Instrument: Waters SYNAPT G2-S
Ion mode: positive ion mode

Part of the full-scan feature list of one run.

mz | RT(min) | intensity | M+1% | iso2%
270.181 | 5.73 | 5.4e3 | 17 | -
285.155 | 5.73 | 4.0e3 | 14 | -
240.123 | 5.76 | 2.6e3 | 13 | -
245.161 | 5.83 | 7.0e3 | 11 | -
211.069 | 5.83 | 4.6e3 | 7 | -
130.050 | 5.83 | 2.3e3 | 11 | -
198.087 | 5.88 | 4.0e3 | 10 | -
143.082 | 5.92 | 1.6e5 | 5 | -
165.064 | 5.92 | 7.0e3 | 9 | -
101.071 | 5.92 | 3.1e3 | - | -
207.113 | 5.95 | 1.8e4 | 13 | -
281.150 | 5.95 | 4.1e3 | 13 | -
215.139 | 5.95 | 3.2e3 | 14 | -
160.108 | 5.96 | 7.0e3 | - | -
241.155 | 6.00 | 7.7e3 | 13 | 2
229.155 | 6.02 | 1.2e4 | 13 | 2
338.087 | 6.02 | 7.4e3 | 16 | -
285.156 | 6.02 | 2.6e3 | - | -
223.108 | 6.03 | 8.4e3 | 14 | -
162.055 | 6.03 | 3.7e3 | - | -
190.119 | 6.08 | 2.5e3 | 14 | -
271.140 | 6.12 | 2.6e4 | 11 | -
162.113 | 6.32 | 2.8e5 | 5 | 1
103.039 | 6.32 | 1.4e4 | 5 | 1
102.091 | 6.32 | 3.6e3 | - | -
132.077 | 6.37 | 7.0e4 | 4 | 1
124.087 | 6.42 | 5.1e3 | 9 | 3
168.052 | 6.44 | 6.0e3 | 10 | -
170.093 | 6.44 | 5.1e3 | 11 | -
290.150 | 6.48 | 2.8e3 | 20 | -
144.102 | 6.50 | 4.0e3 | 9 | -
190.144 | 6.50 | 2.9e3 | 12 | -
447.091 | 6.52 | 3.7e3 | 21 | -
253.155 | 6.54 | 1.3e4 | 13 | -
164.071 | 6.54 | 2.5e3 | 18 | -
297.144 | 6.55 | 8.2e5 | 12 | 1
192.102 | 6.55 | 2.9e4 | 10 | 1
255.134 | 6.55 | 8.5e3 | 13 | 4
210.113 | 6.55 | 6.9e3 | 15 | -
194.117 | 6.55 | 3.6e3 | 11 | -
190.119 | 6.55 | 3.1e3 | 7 | -
118.061 | 6.57 | 2.3e3 | - | -
344.207 | 6.62 | 4.5e3 | 23 | -
146.093 | 6.64 | 5.4e4 | 5 | -
129.066 | 6.64 | 4.1e3 | 7 | -
128.082 | 6.64 | 3.5e3 | 6 | -
104.071 | 6.64 | 2.4e3 | - | -
316.212 | 6.67 | 2.8e3 | 18 | -
346.222 | 6.67 | 2.4e3 | 23 | -
241.155 | 6.69 | 5.1e3 | - | -
226.107 | 6.71 | 2.1e4 | 11 | -
365.105 | 6.71 | 1.8e4 | 13 | 3
176.103 | 6.71 | 1.4e4 | 9 | -
381.079 | 6.71 | 1.0e4 | 13 | 10
127.039 | 6.71 | 2.4e3 | - | -
229.155 | 6.75 | 1.1e5 | 9 | -
301.150 | 6.79 | 6.0e3 | 11 | 6
295.128 | 6.82 | 5.4e3 | 16 | -
284.171 | 6.82 | 4.9e3 | 19 | -
313.139 | 6.84 | 3.7e3 | 14 | -
448.059 | 6.86 | 2.3e3 | - | -
231.170 | 6.87 | 2.5e4 | 11 | 2
160.108 | 6.89 | 5.9e3 | 7 | -
217.129 | 6.91 | 3.5e4 | 9 | 1
127.050 | 6.92 | 4.7e3 | 5 | -
259.092 | 6.92 | 3.2e3 | 16 | -
146.118 | 6.98 | 2.1e4 | 8 | -
171.113 | 6.98 | 3.3e3 | - | -
350.101 | 7.02 | 2.3e3 | 27 | -
176.128 | 7.06 | 7.7e3 | 9 | -
288.228 | 7.06 | 5.9e3 | 18 | -
130.050 | 7.07 | 2.4e3 | - | -
203.139 | 7.09 | 5.0e3 | 13 | -
362.217 | 7.12 | 5.7e3 | 21 | -
160.133 | 7.14 | 1.2e5 | 7 | 1
101.060 | 7.14 | 9.9e3 | 6 | -
340.186 | 7.14 | 2.7e3 | 19 | -
281.149 | 7.16 | 7.9e3 | 18 | -
170.092 | 7.18 | 1.2e4 | 9 | -
252.144 | 7.18 | 3.0e3 | - | -
294.144 | 7.19 | 7.7e3 | 16 | -
259.165 | 7.21 | 3.8e3 | 24 | -
217.155 | 7.24 | 2.3e4 | 11 | 2
533.259 | 7.29 | 2.3e3 | 25 | -
325.112 | 7.29 | 2.3e3 | 18 | -
258.110 | 7.31 | 1.9e4 | 8 | 3
104.107 | 7.31 | 7.1e3 | 8 | -
274.092 | 7.34 | 2.7e3 | 23 | -
168.076 | 7.38 | 5.1e3 | 9 | -
189.123 | 7.39 | 8.6e3 | 10 | -
129.102 | 7.39 | 3.3e3 | - | -
298.147 | 7.39 | 3.3e3 | 7 | -
316.175 | 7.39 | 2.8e3 | 17 | -
342.154 | 7.41 | 4.8e3 | 22 | -
311.159 | 7.41 | 2.9e3 | - | -
267.134 | 7.46 | 1.5e6 | 12 | 1
130.086 | 7.46 | 5.9e3 | 8 | -
172.097 | 7.46 | 5.2e3 | 13 | -
223.144 | 7.46 | 4.3e3 | 16 | -
225.123 | 7.46 | 3.0e3 | 15 | -
126.091 | 7.48 | 3.5e3 | 6 | -
365.105 | 7.51 | 1.3e4 | 15 | 3
318.191 | 7.53 | 1.2e4 | 14 | -
381.078 | 7.53 | 7.7e3 | 15 | 10
266.159 | 7.56 | 1.4e4 | - | -
316.175 | 7.56 | 3.3e3 | 26 | -
353.133 | 7.56 | 2.3e3 | 33 | -
229.118 | 7.59 | 2.3e4 | 11 | -
132.065 | 7.59 | 2.5e3 | - | -
182.081 | 7.63 | 2.7e4 | 10 | -
289.150 | 7.64 | 5.9e3 | - | -
262.128 | 7.64 | 4.4e3 | 17 | -
229.130 | 7.64 | 4.2e3 | 10 | -
196.097 | 7.70 | 2.4e4 | 11 | -
156.102 | 7.70 | 4.2e3 | 10 | -
304.175 | 7.73 | 8.4e4 | 12 | 2
422.143 | 7.76 | 4.5e3 | 19 | -
392.133 | 7.78 | 1.3e4 | 23 | 3
340.062 | 7.80 | 2.3e3 | - | -
382.075 | 7.83 | 1.3e4 | - | -
206.044 | 7.83 | 7.3e3 | - | -
289.150 | 7.84 | 6.5e3 | - | -
283.041 | 7.84 | 4.1e3 | 13 | 10
256.082 | 7.90 | 2.9e3 | 19 | -
422.194 | 7.90 | 2.5e3 | 18 | -
212.053 | 7.95 | 2.8e3 | - | -
328.138 | 7.95 | 2.3e3 | - | -
206.045 | 7.96 | 7.3e3 | 13 | -
334.185 | 7.96 | 6.5e3 | 16 | -
266.123 | 7.96 | 2.9e3 | - | -
382.076 | 7.98 | 1.6e4 | 18 | -
305.076 | 8.00 | 2.6e3 | 15 | -
189.087 | 8.00 | 2.5e3 | 10 | -
343.160 | 8.03 | 2.7e3 | - | -
248.112 | 8.05 | 1.4e4 | 14 | -
332.170 | 8.05 | 3.4e3 | 17 | -
286.139 | 8.07 | 1.2e4 | - | -
241.129 | 8.10 | 1.6e4 | 14 | -
212.053 | 8.11 | 4.6e3 | 7 | -
130.050 | 8.11 | 3.2e3 | 10 | -
231.097 | 8.11 | 2.5e3 | 16 | -
437.238 | 8.13 | 2.3e3 | 18 | -
290.159 | 8.15 | 4.6e4 | 14 | 2
314.123 | 8.16 | 9.9e3 | 20 | 3
121.065 | 8.16 | 3.3e3 | - | -
138.091 | 8.16 | 3.2e3 | 9 | -
255.134 | 8.22 | 6.2e4 | 11 | 2
284.043 | 8.22 | 3.5e3 | 9 | -
210.112 | 8.23 | 5.9e3 | 15 | -
276.143 | 8.28 | 8.8e4 | 11 | 2
262.128 | 8.28 | 2.2e4 | 10 | 1
175.071 | 8.28 | 5.4e3 | - | -
356.133 | 8.30 | 4.8e3 | 16 | -
227.113 | 8.30 | 4.3e3 | 10 | -
210.087 | 8.30 | 2.6e3 | 9 | -
259.140 | 8.34 | 3.1e3 | 10 | -
334.185 | 8.36 | 5.2e3 | 19 | -
252.072 | 8.42 | 3.2e3 | 16 | -
176.066 | 8.42 | 3.1e3 | - | -
259.128 | 8.45 | 8.6e3 | 13 | -
178.071 | 8.45 | 4.3e3 | 12 | -
213.123 | 8.45 | 4.1e3 | 14 | -
114.055 | 8.45 | 3.3e3 | 7 | -
160.060 | 8.45 | 2.7e3 | 10 | -
453.123 | 8.47 | 2.2e4 | 18 | 4
267.133 | 8.48 | 9.0e3 | 16 | -
303.154 | 8.48 | 3.6e3 | - | -
277.092 | 8.50 | 3.1e3 | 16 | -
183.064 | 8.52 | 2.3e3 | - | -
365.173 | 8.54 | 1.8e4 | 16 | -
306.154 | 8.55 | 9.5e3 | 12 | 3
467.248 | 8.59 | 2.0e4 | 23 | 5
177.038 | 8.60 | 3.4e3 | - | -
391.026 | 8.60 | 2.4e3 | - | -
159.076 | 8.63 | 3.3e3 | - | -
384.113 | 8.63 | 3.1e3 | 16 | -
351.157 | 8.65 | 9.9e3 | 16 | -
205.081 | 8.65 | 4.0e3 | - | -
212.055 | 8.65 | 2.6e3 | - | -
350.180 | 8.67 | 7.8e3 | 23 | 5
283.128 | 8.67 | 3.4e3 | - | -
298.051 | 8.68 | 1.0e4 | 12 | 11
245.112 | 8.68 | 6.3e3 | 10 | -
226.107 | 8.68 | 5.7e3 | - | -
126.055 | 8.68 | 2.3e3 | 15 | -
261.144 | 8.70 | 4.0e4 | 12 | -
332.330 | 8.70 | 3.9e4 | 23 | -
360.361 | 8.70 | 2.1e4 | - | -
304.299 | 8.72 | 7.4e3 | 22 | -
254.101 | 8.72 | 3.5e3 | - | -
297.143 | 8.74 | 1.1e5 | 13 | 2
473.174 | 8.74 | 1.7e4 | 18 | 6
759.219 | 8.74 | 2.3e3 | - | -
361.365 | 8.75 | 5.2e3 | - | -
319.148 | 8.75 | 3.9e3 | 18 | -
248.112 | 8.80 | 5.9e3 | 12 | -
274.102 | 8.80 | 2.3e3 | 24 | 17
309.165 | 8.84 | 4.5e3 | 17 | -
543.129 | 8.86 | 4.9e3 | - | -
291.154 | 8.86 | 3.4e3 | 17 | -
203.150 | 8.87 | 6.8e4 | 8 | 1
191.066 | 8.87 | 8.1e3 | 11 | -
527.155 | 8.87 | 5.4e3 | 23 | 6
271.103 | 8.87 | 5.3e3 | 14 | -
145.060 | 8.87 | 4.8e3 | 10 | -
332.155 | 8.87 | 4.7e3 | 18 | -
695.231 | 8.87 | 4.5e3 | 25 | 6
172.108 | 8.87 | 4.5e3 | 9 | -
116.070 | 8.87 | 4.1e3 | - | -
158.128 | 8.87 | 3.3e3 | - | -
325.112 | 8.90 | 6.0e3 | - | -
241.030 | 8.90 | 5.2e3 | - | -
163.060 | 8.90 | 2.9e3 | - | -
145.049 | 8.90 | 2.3e3 | - | -
707.994 | 8.97 | 1.6e4 | 22 | 29
593.000 | 8.97 | 1.2e4 | 27 | 21
363.014 | 8.97 | 5.3e3 | - | -
535.504 | 8.97 | 4.0e3 | 47 | 8
650.497 | 8.97 | 4.0e3 | 64 | 19
133.028 | 8.97 | 2.6e3 | - | -
822.988 | 8.99 | 1.1e4 | 32 | 32
248.021 | 8.99 | 7.2e3 | 2 | 11
478.007 | 8.99 | 6.7e3 | 15 | 20
765.491 | 8.99 | 4.4e3 | 68 | 23
332.155 | 9.02 | 3.7e3 | 15 | -
309.164 | 9.02 | 3.6e3 | 16 | -
291.154 | 9.02 | 2.5e3 | - | -
333.139 | 9.09 | 4.5e3 | 11 | -
295.149 | 9.17 | 2.5e3 | - | -
333.139 | 9.31 | 1.6e4 | 14 | 3
250.093 | 9.31 | 5.4e3 | 12 | -
399.143 | 9.31 | 3.1e3 | 22 | -
239.138 | 9.32 | 2.7e3 | 15 | -
353.111 | 9.34 | 6.0e3 | 12 | -
319.160 | 9.34 | 3.5e3 | 15 | -
287.134 | 9.34 | 2.8e3 | - | -
225.123 | 9.36 | 5.6e4 | 11 | 1
130.086 | 9.36 | 2.1e4 | 6 | -
223.074 | 9.39 | 2.8e3 | 10 | -
247.140 | 9.46 | 4.0e3 | 12 | -
219.133 | 9.51 | 3.7e3 | 13 | -
309.165 | 9.54 | 8.4e3 | 14 | -
291.154 | 9.54 | 6.2e3 | 13 | -
254.102 | 9.58 | 3.2e3 | - | -
837.295 | 9.63 | 4.1e3 | 36 | 10
758.219 | 9.64 | 3.1e3 | - | -
469.105 | 9.71 | 1.2e4 | 15 | -
262.139 | 9.72 | 6.3e3 | 12 | -
469.104 | 9.83 | 1.1e4 | 20 | 12
297.144 | 9.86 | 8.5e4 | 12 | 2
226.107 | 9.86 | 4.2e3 | - | -
205.118 | 9.88 | 3.3e3 | 12 | -
242.161 | 9.90 | 2.7e3 | - | -
423.007 | 9.95 | 2.5e4 | 11 | 2
615.032 | 9.95 | 9.1e3 | 8 | -
404.997 | 9.95 | 5.9e3 | 12 | -
215.016 | 9.95 | 4.7e3 | - | -
520.983 | 9.95 | 3.5e3 | - | -
426.002 | 9.99 | 2.3e3 | 44 | -
444.983 | 10.01 | 6.2e3 | 19 | 21
637.002 | 10.01 | 3.2e3 | 23 | 28
407.029 | 10.03 | 1.2e5 | 22 | 14
621.025 | 10.03 | 4.0e4 | 41 | 35
389.019 | 10.03 | 4.0e4 | 22 | 16
428.999 | 10.03 | 3.4e4 | 38 | 30
813.052 | 10.03 | 1.4e4 | 52 | 42
301.040 | 10.03 | 1.0e4 | 24 | 19
835.022 | 10.03 | 9.6e3 | 65 | 73
642.995 | 10.03 | 9.6e3 | 63 | 61
371.008 | 10.03 | 8.9e3 | 24 | 20
171.014 | 10.03 | 7.2e3 | 17 | 15
213.024 | 10.03 | 5.8e3 | 24 | -
525.012 | 10.03 | 4.7e3 | 71 | -
239.040 | 10.03 | 4.1e3 | 26 | 15
345.029 | 10.03 | 3.9e3 | 24 | -
169.034 | 10.03 | 3.9e3 | - | -
526.011 | 10.03 | 3.9e3 | 59 | -
185.029 | 10.03 | 3.7e3 | 20 | 17
429.500 | 10.03 | 3.4e3 | - | -
633.009 | 10.03 | 3.3e3 | 72 | -
150.040 | 10.03 | 3.2e3 | 17 | 21
719.002 | 10.03 | 3.0e3 | 44 | 39
740.971 | 10.03 | 2.8e3 | 73 | 54
632.009 | 10.03 | 2.7e3 | 89 | -
410.988 | 10.03 | 2.7e3 | 27 | 29
536.996 | 10.03 | 2.5e3 | 76 | -
418.015 | 10.03 | 2.3e3 | 69 | -
535.996 | 10.03 | 2.3e3 | 81 | -
681.998 | 10.03 | 2.3e3 | 59 | -
275.025 | 10.04 | 4.1e4 | 19 | 16
526.975 | 10.04 | 8.0e3 | 44 | 31
124.024 | 10.04 | 7.8e3 | - | -
312.980 | 10.04 | 4.9e3 | - | -
256.030 | 10.04 | 4.6e3 | 22 | 20
194.030 | 10.04 | 3.8e3 | 21 | 20
166.035 | 10.04 | 3.7e3 | - | -
296.994 | 10.04 | 2.9e3 | - | -
175.119 | 10.13 | 5.3e3 | 9 | -
291.129 | 10.16 | 5.4e3 | 14 | -
184.073 | 10.18 | 2.9e3 | - | -
311.101 | 10.18 | 2.8e3 | - | -
290.145 | 10.22 | 4.1e3 | - | -
523.160 | 10.25 | 6.1e3 | 36 | 22
114.066 | 10.25 | 6.0e3 | 6 | -
260.171 | 10.25 | 5.4e3 | 11 | -
331.134 | 10.25 | 3.3e3 | 25 | -
147.113 | 10.28 | 3.4e3 | 6 | -
309.165 | 10.30 | 1.8e5 | 11 | 2
225.123 | 10.30 | 4.1e4 | 12 | 2
273.144 | 10.30 | 3.9e4 | 12 | 2
291.155 | 10.30 | 3.5e4 | 13 | -
429.110 | 10.30 | 2.3e3 | 28 | 12
128.070 | 10.31 | 7.9e3 | 7 | -
255.134 | 10.33 | 4.7e3 | 14 | -
331.147 | 10.35 | 3.7e3 | 12 | -
347.121 | 10.35 | 2.6e3 | - | -
262.139 | 10.37 | 2.4e3 | - | -
189.160 | 10.43 | 7.3e4 | 10 | 1
130.086 | 10.45 | 2.5e4 | 7 | -
319.161 | 10.51 | 4.7e3 | 14 | 3
684.254 | 10.58 | 2.4e4 | 24 | 6
505.175 | 10.58 | 1.6e4 | 18 | 4
325.112 | 10.58 | 1.5e4 | 11 | 3
689.209 | 10.58 | 1.0e4 | 22 | 7
705.183 | 10.58 | 9.4e3 | 25 | 12
487.164 | 10.58 | 7.9e3 | 19 | -
163.060 | 10.58 | 4.0e3 | 6 | -
813.333 | 10.58 | 2.7e3 | 31 | 13
188.176 | 10.60 | 6.4e3 | 11 | -
151.626 | 10.94 | 2.2e4 | 18 | -
243.170 | 10.94 | 5.8e3 | 13 | -
246.181 | 10.94 | 3.8e3 | 16 | -
302.243 | 10.94 | 2.7e3 | 20 | -
175.144 | 11.02 | 1.0e4 | 9 | -
130.086 | 11.02 | 5.1e3 | 8 | -
357.249 | 11.05 | 9.5e3 | 20 | -
471.217 | 11.51 | 2.5e3 | 23 | -
206.152 | 11.74 | 2.8e3 | 26 | -
846.306 | 11.78 | 2.6e3 | 27 | -
627.198 | 11.81 | 4.0e3 | 23 | 8
332.331 | 11.87 | 5.0e4 | - | -
254.102 | 11.87 | 3.2e3 | 20 | -
299.149 | 11.87 | 2.4e3 | - | -
297.144 | 11.89 | 1.4e5 | - | -
360.362 | 11.89 | 2.3e4 | 26 | -
304.299 | 11.89 | 1.3e4 | - | -
333.334 | 11.94 | 1.1e4 | - | -
226.107 | 11.94 | 5.3e3 | 14 | -
298.147 | 11.96 | 1.7e4 | - | -
305.303 | 12.01 | 2.8e3 | - | -
297.144 | 13.82 | 7.7e4 | 13 | 2
226.107 | 13.86 | 3.7e3 | 13 | -
304.299 | 13.87 | 1.4e4 | 23 | -
171.149 | 13.93 | 1.0e4 | - | -
758.219 | 13.96 | 1.6e4 | 69 | 54
188.176 | 13.96 | 1.2e4 | - | -
100.076 | 13.96 | 4.7e3 | 8 | -
832.239 | 14.01 | 1.7e4 | 84 | 69
515.536 | 14.18 | 2.8e3 | - | -
550.627 | 14.73 | 8.2e3 | 37 | 10
685.201 | 16.69 | 8.2e3 | - | -
687.199 | 16.69 | 2.9e3 | - | -
610.182 | 16.79 | 9.0e3 | - | -
686.200 | 16.85 | 6.5e3 | - | -
611.183 | 16.86 | 5.2e3 | - | -
612.181 | 16.86 | 3.7e3 | - | -
515.536 | 16.90 | 2.8e3 | 20 | -
176.875 | 17.77 | 2.6e3 | - | -
705.131 | 18.44 | 2.5e3 | - | -
143.031 | 19.30 | 2.3e3 | - | -
124.024 | 19.32 | 4.7e3 | - | -
142.035 | 19.38 | 2.5e3 | - | -
240.987 | 19.95 | 2.9e3 | - | -
256.964 | 20.45 | 3.9e3 | - | -
